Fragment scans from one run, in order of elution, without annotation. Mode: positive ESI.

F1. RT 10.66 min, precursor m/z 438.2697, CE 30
m/z (Th) = 59.061,89.060,133.086,243.133
INTENSITY = 417,999,647,486

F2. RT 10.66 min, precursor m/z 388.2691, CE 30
m/z (Th) = 67.574,75.722,87.654,88.112,111.081,112.299,164.435,379.793
INTENSITY = 312,269,294,999,265,323,289,562

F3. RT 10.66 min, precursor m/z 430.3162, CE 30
m/z (Th) = 55.985,57.511,69.474,88.112,124.608
INTENSITY = 698,765,982,999,797

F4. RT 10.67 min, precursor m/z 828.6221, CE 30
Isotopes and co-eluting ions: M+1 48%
m/z (Th) = 184.073,770.576
INTENSITY = 999,60

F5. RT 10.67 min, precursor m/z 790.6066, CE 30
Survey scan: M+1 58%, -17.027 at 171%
m/z (Th) = 184.073,289.776,500.674,732.558
INTENSITY = 999,44,48,47

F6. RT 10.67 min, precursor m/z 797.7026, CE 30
m/z (Th) = 184.073,185.077,186.079
INTENSITY = 999,174,57

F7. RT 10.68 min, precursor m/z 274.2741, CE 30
m/z (Th) = 111.081,193.122,222.924,239.128,274.274
INTENSITY = 224,245,209,450,999

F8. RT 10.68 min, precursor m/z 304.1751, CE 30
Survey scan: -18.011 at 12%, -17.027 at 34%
m/z (Th) = 63.038,67.482,142.058
INTENSITY = 919,942,999

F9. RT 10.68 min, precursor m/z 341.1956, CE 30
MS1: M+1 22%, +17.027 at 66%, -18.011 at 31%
m/z (Th) = 51.195,54.938,64.171,116.905,174.891,193.458,253.394
INTENSITY = 795,999,844,808,941,897,882

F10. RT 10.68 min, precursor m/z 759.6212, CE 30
m/z (Th) = 86.096,146.981,184.073,185.077,576.556,577.563,700.551,701.554,759.622
INTENSITY = 133,107,999,118,145,590,76,352,43

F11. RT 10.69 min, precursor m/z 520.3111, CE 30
m/z (Th) = 55.936,72.199,84.481,88.112,94.272,116.823,141.603,246.777
INTENSITY = 799,762,823,999,814,750,745,753

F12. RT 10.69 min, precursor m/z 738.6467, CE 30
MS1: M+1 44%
m/z (Th) = 184.073
INTENSITY = 999

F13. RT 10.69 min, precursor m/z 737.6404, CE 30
m/z (Th) = 184.073
INTENSITY = 999

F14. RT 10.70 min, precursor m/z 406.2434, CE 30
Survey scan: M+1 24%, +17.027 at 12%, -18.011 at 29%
m/z (Th) = 72.622,88.112,169.084,218.584,377.449
INTENSITY = 760,999,771,713,769

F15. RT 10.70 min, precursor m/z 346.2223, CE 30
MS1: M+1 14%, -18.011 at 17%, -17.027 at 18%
m/z (Th) = 53.317,61.437,123.080,131.631
INTENSITY = 999,744,987,897

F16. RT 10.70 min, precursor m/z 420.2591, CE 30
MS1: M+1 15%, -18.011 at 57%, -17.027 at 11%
m/z (Th) = 52.968,59.060,80.075,88.113,97.064,98.904,171.811,234.785,322.017
INTENSITY = 412,999,414,554,496,401,413,431,507

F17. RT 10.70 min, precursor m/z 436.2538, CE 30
m/z (Th) = 71.086,149.023,167.034,219.141
INTENSITY = 166,999,198,120

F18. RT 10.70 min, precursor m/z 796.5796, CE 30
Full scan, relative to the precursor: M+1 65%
m/z (Th) = 184.073,185.077
INTENSITY = 999,167

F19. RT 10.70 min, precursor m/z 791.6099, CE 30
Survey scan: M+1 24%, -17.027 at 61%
m/z (Th) = 86.096,146.982,184.073,185.038,577.515,587.503,609.483,733.470
INTENSITY = 317,999,373,63,109,270,687,397

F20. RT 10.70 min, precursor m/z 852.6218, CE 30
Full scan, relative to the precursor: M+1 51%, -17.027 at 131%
m/z (Th) = 184.074,188.256,205.272,248.083
INTENSITY = 999,276,241,287

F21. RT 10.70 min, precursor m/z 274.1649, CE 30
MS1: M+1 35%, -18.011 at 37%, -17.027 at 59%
m/z (Th) = 113.060,193.122,239.129
INTENSITY = 975,999,860

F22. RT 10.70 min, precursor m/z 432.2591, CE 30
m/z (Th) = 88.112,149.124,162.905,273.005
INTENSITY = 999,250,268,258

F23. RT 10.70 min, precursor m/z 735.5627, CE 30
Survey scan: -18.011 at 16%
m/z (Th) = 184.073,185.076,186.078,480.737,595.470
INTENSITY = 999,336,191,40,75

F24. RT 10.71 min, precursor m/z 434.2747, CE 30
m/z (Th) = 52.080,59.060,74.097,88.112
INTENSITY = 383,548,531,999

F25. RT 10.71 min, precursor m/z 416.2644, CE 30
m/z (Th) = 65.068,88.112,99.900,102.128,148.141,152.063
INTENSITY = 327,999,320,483,277,279

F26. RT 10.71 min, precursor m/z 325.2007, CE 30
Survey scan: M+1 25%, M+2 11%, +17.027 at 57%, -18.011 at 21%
m/z (Th) = 123.080,124.144,153.896,202.811,247.871
INTENSITY = 938,954,966,931,999

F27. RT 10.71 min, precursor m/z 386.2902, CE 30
m/z (Th) = 87.089,88.112,147.900,189.242
INTENSITY = 210,999,226,215

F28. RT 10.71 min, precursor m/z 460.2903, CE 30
m/z (Th) = 53.983,63.018,88.112,97.066,102.128,119.086,159.066,383.155,383.315,434.208,439.462
INTENSITY = 383,404,844,444,513,551,999,340,518,383,440

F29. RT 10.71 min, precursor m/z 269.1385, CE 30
m/z (Th) = 68.539,78.277,120.505,123.080,136.091
INTENSITY = 883,983,868,999,876

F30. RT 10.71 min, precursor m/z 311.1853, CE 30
m/z (Th) = 109.101,232.240,266.162,298.923
INTENSITY = 953,842,999,902

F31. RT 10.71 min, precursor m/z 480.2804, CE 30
m/z (Th) = 88.113,106.873,251.172,269.024,287.273,457.253
INTENSITY = 999,681,690,672,909,826

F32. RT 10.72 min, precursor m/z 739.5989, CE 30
m/z (Th) = 184.073,185.077
INTENSITY = 999,108

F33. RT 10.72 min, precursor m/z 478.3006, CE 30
m/z (Th) = 59.060,88.112,105.597,282.686
INTENSITY = 152,999,108,127

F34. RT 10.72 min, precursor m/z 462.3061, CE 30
m/z (Th) = 65.771,66.043,82.380,88.112,119.218,319.083
INTENSITY = 270,270,336,999,276,289

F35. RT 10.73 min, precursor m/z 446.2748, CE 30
m/z (Th) = 50.837,54.475,56.046,88.112,117.798,143.737,152.580,412.264
INTENSITY = 218,241,214,999,219,232,223,236

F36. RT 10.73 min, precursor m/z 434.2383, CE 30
m/z (Th) = 74.097,88.112,148.190,153.944,178.158,338.898,394.314
INTENSITY = 740,999,440,326,326,410,407

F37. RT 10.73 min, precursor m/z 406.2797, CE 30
m/z (Th) = 77.011,88.112,113.059,141.013,200.810,270.027
INTENSITY = 598,999,542,546,523,569

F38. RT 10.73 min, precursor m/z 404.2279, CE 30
m/z (Th) = 64.282,88.112,101.727,103.146,121.617,168.203,169.087,195.336
INTENSITY = 286,999,270,306,328,324,299,324

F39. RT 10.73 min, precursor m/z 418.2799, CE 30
m/z (Th) = 59.061,74.096,88.112,102.128,113.059,272.904,327.043,408.853
INTENSITY = 533,626,999,493,410,486,394,397

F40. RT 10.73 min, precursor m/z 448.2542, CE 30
m/z (Th) = 88.112,164.117,206.898,426.504
INTENSITY = 999,163,185,155

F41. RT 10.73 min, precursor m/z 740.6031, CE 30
m/z (Th) = 184.073,185.077,186.078,599.503
INTENSITY = 999,205,62,118

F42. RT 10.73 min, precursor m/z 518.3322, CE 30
m/z (Th) = 88.112,148.022,175.918,400.948
INTENSITY = 999,502,527,545

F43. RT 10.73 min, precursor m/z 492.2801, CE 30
m/z (Th) = 54.058,59.060,74.096,88.112,97.065,102.128,149.085,203.053,288.084,307.996,448.225
INTENSITY = 299,415,280,516,385,999,352,338,296,307,291

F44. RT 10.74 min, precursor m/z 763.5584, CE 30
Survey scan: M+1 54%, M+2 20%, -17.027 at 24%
m/z (Th) = 85.177,124.500,126.572,203.681,311.306,325.832,577.518
INTENSITY = 236,215,217,230,257,287,999

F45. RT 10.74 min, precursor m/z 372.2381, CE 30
m/z (Th) = 52.068,54.623,66.445,66.541,88.112,211.870
INTENSITY = 270,229,228,247,999,236

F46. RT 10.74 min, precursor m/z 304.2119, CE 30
m/z (Th) = 70.443,74.751,74.838,81.178,102.096,107.547,167.658,214.297
INTENSITY = 887,842,990,999,852,868,868,931

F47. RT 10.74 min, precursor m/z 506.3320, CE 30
m/z (Th) = 55.079,88.112,102.128,275.129,285.114
INTENSITY = 260,999,335,287,269

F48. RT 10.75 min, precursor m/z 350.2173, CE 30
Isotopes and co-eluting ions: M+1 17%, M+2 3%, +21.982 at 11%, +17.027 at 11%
m/z (Th) = 97.064,132.173,156.110,193.126,265.739
INTENSITY = 747,999,891,750,805

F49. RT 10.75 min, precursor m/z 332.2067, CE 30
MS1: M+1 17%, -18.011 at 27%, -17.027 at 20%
m/z (Th) = 88.112,116.115,126.879,132.007,169.086,290.773
INTENSITY = 671,549,532,487,999,565

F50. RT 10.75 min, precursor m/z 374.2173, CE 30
m/z (Th) = 88.112,123.081,285.960,346.146
INTENSITY = 999,276,211,286

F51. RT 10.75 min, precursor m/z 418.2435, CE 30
m/z (Th) = 59.060,74.097,88.112,90.122,102.128,121.100
INTENSITY = 450,331,999,312,700,315

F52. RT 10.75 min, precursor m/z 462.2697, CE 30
m/z (Th) = 59.061,88.112,99.044,102.128,155.891,240.009,256.099
INTENSITY = 306,999,357,288,274,254,367

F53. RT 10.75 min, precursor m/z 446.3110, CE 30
m/z (Th) = 54.940,88.112,102.128,105.652
INTENSITY = 246,999,348,253

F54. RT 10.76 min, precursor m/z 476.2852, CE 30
m/z (Th) = 59.061,88.112,233.803,313.269
INTENSITY = 831,999,619,635

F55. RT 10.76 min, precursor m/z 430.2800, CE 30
m/z (Th) = 57.082,88.112,96.015,217.757
INTENSITY = 468,999,416,408

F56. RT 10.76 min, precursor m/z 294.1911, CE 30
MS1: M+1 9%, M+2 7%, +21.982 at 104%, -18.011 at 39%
m/z (Th) = 66.577,69.699,116.157,129.183,156.796,166.797,201.994
INTENSITY = 788,899,999,833,957,782,859

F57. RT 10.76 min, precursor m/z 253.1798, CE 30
m/z (Th) = 83.389,87.733,135.329,249.673
INTENSITY = 936,970,975,999

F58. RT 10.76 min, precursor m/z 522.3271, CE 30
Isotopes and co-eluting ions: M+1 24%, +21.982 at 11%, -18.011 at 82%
m/z (Th) = 88.112,97.065,234.805,237.268
INTENSITY = 999,756,631,588

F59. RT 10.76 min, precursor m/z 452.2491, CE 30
m/z (Th) = 52.893,71.880,89.060,133.085
INTENSITY = 792,747,941,999

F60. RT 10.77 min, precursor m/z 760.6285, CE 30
m/z (Th) = 86.096,184.073,185.077,186.078,577.564,701.554
INTENSITY = 46,999,258,102,83,57

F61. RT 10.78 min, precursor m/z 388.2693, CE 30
m/z (Th) = 83.532,88.112,118.308,123.461,133.413,274.794
INTENSITY = 174,999,142,148,132,168

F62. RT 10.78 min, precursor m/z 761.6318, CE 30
m/z (Th) = 86.096,146.982,184.073,185.077,186.078,577.566,578.571,702.562,719.463
INTENSITY = 63,77,999,360,297,60,198,144,48

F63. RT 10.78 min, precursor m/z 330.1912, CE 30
m/z (Th) = 55.378,83.806,88.112,96.470,117.508,122.070
INTENSITY = 763,761,999,688,671,849

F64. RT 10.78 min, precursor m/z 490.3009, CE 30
m/z (Th) = 72.946,73.225,79.866,88.112,107.200,123.080,171.721,267.442
INTENSITY = 232,196,212,999,231,242,219,210

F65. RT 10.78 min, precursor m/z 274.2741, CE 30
m/z (Th) = 65.043,91.113,110.860,113.060,193.122,239.129,262.157,274.275
INTENSITY = 173,150,178,174,262,228,162,999

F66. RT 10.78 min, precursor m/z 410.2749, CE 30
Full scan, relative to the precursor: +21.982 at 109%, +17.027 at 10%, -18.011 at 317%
m/z (Th) = 97.065,147.165,176.870,281.874
INTENSITY = 999,770,780,956

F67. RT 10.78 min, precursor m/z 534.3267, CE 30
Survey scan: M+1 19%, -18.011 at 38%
m/z (Th) = 73.083,97.064,158.024,179.126
INTENSITY = 999,950,863,982

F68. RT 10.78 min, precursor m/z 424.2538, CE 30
m/z (Th) = 89.059,125.994
INTENSITY = 999,715

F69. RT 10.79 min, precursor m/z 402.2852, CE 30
m/z (Th) = 88.112,102.128,160.074,210.041,332.690
INTENSITY = 999,510,381,324,326

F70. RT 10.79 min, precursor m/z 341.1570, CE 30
m/z (Th) = 88.113,341.152
INTENSITY = 999,893

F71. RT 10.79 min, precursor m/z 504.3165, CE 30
m/z (Th) = 59.060,87.959,87.979,88.112,236.749
INTENSITY = 757,386,340,999,367

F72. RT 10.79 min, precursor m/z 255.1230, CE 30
m/z (Th) = 53.511,70.994,87.672,128.852,229.088
INTENSITY = 763,825,882,812,999

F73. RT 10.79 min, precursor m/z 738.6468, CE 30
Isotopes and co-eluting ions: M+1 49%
m/z (Th) = 184.073
INTENSITY = 999

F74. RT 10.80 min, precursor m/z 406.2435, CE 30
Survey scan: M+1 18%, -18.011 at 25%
m/z (Th) = 54.268,62.395,82.187,88.112,137.244,232.817,233.040
INTENSITY = 468,480,433,999,450,494,417

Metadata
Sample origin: Caenorhabditis elegans
Mass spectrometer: Thermo Orbitrap ID-X Tribrid
Genotype: osm-8(dr170) mutant
Material: whole worms (day 1 adults)
Method: positive mode lipidomics, C18
Time: day 1 adult
Medium: NGM plates with OP50, 51 mM NaCl
Run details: sample source: C.Elegans tissue
Data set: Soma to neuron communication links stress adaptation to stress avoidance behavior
